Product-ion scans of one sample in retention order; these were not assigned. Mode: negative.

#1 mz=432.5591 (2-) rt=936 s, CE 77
peaks = [(96.7296, 81), (219.7928, 90), (291.9053, 89), (530.3824, 100)]

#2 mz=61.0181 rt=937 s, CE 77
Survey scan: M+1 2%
peaks = [(61.0182, 100)]

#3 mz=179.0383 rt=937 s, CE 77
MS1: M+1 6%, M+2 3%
peaks = [(136.0990, 100), (165.5219, 54)]

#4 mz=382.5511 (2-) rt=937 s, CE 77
peaks = [(93.8375, 31), (126.0661, 28), (134.0475, 100), (221.8636, 34), (225.7793, 31), (246.4621, 33), (295.6960, 40), (414.2224, 38)]

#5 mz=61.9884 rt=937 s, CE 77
peaks = [(45.9936, 6), (61.9885, 100)]

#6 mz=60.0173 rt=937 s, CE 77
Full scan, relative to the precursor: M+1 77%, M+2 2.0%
peaks = [(60.0173, 100)]

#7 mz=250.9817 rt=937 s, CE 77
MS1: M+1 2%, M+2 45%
peaks = [(79.2947, 73), (135.3422, 79), (139.6991, 78), (182.2745, 88), (196.9962, 100)]

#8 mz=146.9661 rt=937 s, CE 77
peaks = [(42.0583, 5), (61.9885, 100), (80.9053, 5), (133.0256, 5)]

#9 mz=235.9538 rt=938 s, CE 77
peaks = [(59.0140, 100), (81.2797, 58), (177.0916, 68), (209.1454, 56)]

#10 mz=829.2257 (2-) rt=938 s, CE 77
peaks = [(719.1987, 100), (770.2166, 19), (891.4536, 17), (1154.3428, 19), (1380.1283, 17)]

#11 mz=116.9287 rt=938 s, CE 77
peaks = [(73.0296, 12), (99.9260, 29), (116.9288, 100)]

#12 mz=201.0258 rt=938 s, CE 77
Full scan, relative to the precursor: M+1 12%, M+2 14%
peaks = [(59.0140, 100), (157.0362, 5), (161.0030, 3), (201.0261, 6)]

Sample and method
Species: Escherichia coli
Acquired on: Thermo Orbitrap Exploris 240
Sample: dose: 4x MIC; time: 0 h; material: bacterial cell pellet; strain: clinical isolate
Project: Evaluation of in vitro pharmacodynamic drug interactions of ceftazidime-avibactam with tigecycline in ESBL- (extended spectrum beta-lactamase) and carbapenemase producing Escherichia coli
